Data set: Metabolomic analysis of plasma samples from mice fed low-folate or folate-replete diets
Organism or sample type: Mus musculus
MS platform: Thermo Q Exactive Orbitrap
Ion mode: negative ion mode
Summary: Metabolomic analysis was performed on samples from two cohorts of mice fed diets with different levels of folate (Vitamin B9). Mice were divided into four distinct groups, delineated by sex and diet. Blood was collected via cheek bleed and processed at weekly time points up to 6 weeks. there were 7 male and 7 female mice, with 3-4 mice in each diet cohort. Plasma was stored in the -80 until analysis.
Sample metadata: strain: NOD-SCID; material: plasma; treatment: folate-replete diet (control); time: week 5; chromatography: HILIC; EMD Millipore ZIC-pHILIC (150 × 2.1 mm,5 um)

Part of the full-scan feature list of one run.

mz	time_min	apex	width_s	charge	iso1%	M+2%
94.981	0.07	3.3e6	5	-	-	-
172.958	0.35	5.4e5	10	-	-	-
166.055	0.51	2.9e6	27	-	-	-
172.958	0.61	5.9e5	19	-	-	-
94.981	0.71	3.3e6	6	-	-	-
172.958	0.87	6.2e5	13	-	-	-
139.007	1.05	4.2e5	31	-	-	-
172.958	1.18	6.6e5	29	-	-	-
139.007	1.20	4.3e5	7	-	-	-
166.055	1.30	3.1e6	69	-	-	-
139.007	1.38	4.2e5	8	-	-	-
465.306	1.50	2.7e6	10	1	30	4
297.085	1.50	3.2e5	11	2	33	-
296.086	1.52	4.3e5	9	2	37	-
857.526	1.54	2.6e6	16	1	48	-
627.503	1.54	1.5e6	12	1	44	14
484.307	1.54	1.0e6	9	1	29	5
883.541	1.54	9.8e5	14	1	52	-
278.226	1.54	8.9e5	9	2	37	-
745.508	1.54	8.7e5	12	1	54	-
618.481	1.54	4.2e5	13	1	39	-
626.274	1.54	3.5e5	8	1	37	-
534.303	1.54	3.4e5	8	1	29	-
654.306	1.55	1.8e6	8	1	33	6
557.460	1.55	1.1e6	13	1	40	-
945.362	1.55	1.1e6	9	1	57	20
559.476	1.55	8.1e5	13	1	33	-
282.281	1.55	6.3e5	10	-	-	-
555.444	1.55	5.2e5	13	1	44	-
773.540	1.55	4.6e5	15	1	70	-
747.523	1.55	4.2e5	16	1	45	-
616.465	1.55	4.0e5	9	1	42	-
909.555	1.55	3.4e5	20	-	-	-
434.310	1.55	3.3e5	8	-	-	-
312.292	1.57	2.3e6	12	1	24	-
284.260	1.57	7.8e5	12	1	21	-
328.287	1.57	4.3e5	9	1	25	-
885.557	1.59	1.1e7	18	1	53	20
842.563	1.59	6.1e6	18	1	49	-
866.562	1.59	4.6e6	17	1	57	-
833.524	1.59	7.7e5	18	1	57	-
762.514	1.59	7.0e5	20	-	-	-
429.375	1.59	6.1e5	12	1	25	-
840.547	1.59	5.4e5	15	1	48	-
98.398	1.59	5.2e5	18	-	-	-
892.577	1.59	4.8e5	15	1	50	-
337.312	1.59	3.9e5	15	1	23	-
818.561	1.61	1.4e7	23	1	46	-
844.577	1.61	3.8e6	21	1	45	-
894.593	1.61	1.1e6	25	1	53	30
861.557	1.61	8.4e5	20	1	49	-
697.485	1.61	5.9e5	23	-	-	-
738.512	1.61	5.0e5	16	-	-	-
698.490	1.61	5.0e5	21	-	-	-
94.981	1.63	3.1e6	9	-	-	-
671.469	1.63	4.7e5	23	-	-	-
329.249	1.65	1.6e6	16	1	31	-
325.185	1.65	1.2e6	17	1	20	-
311.296	1.65	6.7e5	16	1	20	-
281.233	1.65	6.1e5	15	-	-	-
281.265	1.65	5.7e5	7	-	-	-
281.236	1.65	4.4e5	10	-	-	-
763.517	1.65	3.6e5	14	-	-	-
792.546	1.65	3.2e5	16	1	49	-
114.936	1.65	3.2e5	215	-	-	-
283.265	1.67	1.7e7	17	1	19	2
846.594	1.67	5.8e6	37	1	49	-
309.281	1.67	2.9e6	16	1	22	-
870.593	1.67	2.3e6	25	1	46	-
311.169	1.67	1.3e6	15	1	20	-
90.954	1.67	6.9e5	22	-	-	-
255.222	1.67	5.9e5	17	-	-	-
816.545	1.67	5.4e5	18	-	-	-
766.545	1.67	5.4e5	23	1	52	23
756.561	1.67	4.6e5	16	1	46	-
699.500	1.67	4.5e5	28	1	55	-
764.528	1.67	4.5e5	18	1	38	-
447.349	1.67	3.6e5	21	1	40	-
388.156	1.67	3.3e5	14	-	-	-
281.249	1.69	9.3e7	16	1	20	2
303.234	1.69	9.8e6	14	1	23	3
327.234	1.69	7.8e6	15	1	23	3
374.246	1.69	6.1e6	17	1	25	4
820.575	1.69	4.8e6	32	1	42	12
298.944	1.69	2.0e6	7	-	-	-
307.265	1.69	1.3e6	16	1	22	-
301.218	1.69	1.1e6	13	1	22	-
265.148	1.69	9.5e5	11	1	13	-
763.567	1.69	5.2e5	21	-	-	-
339.201	1.69	3.3e5	14	-	-	-
295.265	1.69	3.3e5	16	-	-	-
255.233	1.71	1.1e8	15	1	18	1
279.234	1.71	9.1e7	15	1	19	-
277.218	1.71	1.5e7	13	1	19	4
305.249	1.71	3.1e6	17	1	22	-
280.265	1.71	2.1e6	20	-	-	-
267.233	1.71	1.1e6	15	1	16	-
269.249	1.71	9.2e5	15	1	21	-
331.265	1.71	8.0e5	17	1	32	-
299.260	1.71	7.9e5	16	1	24	-
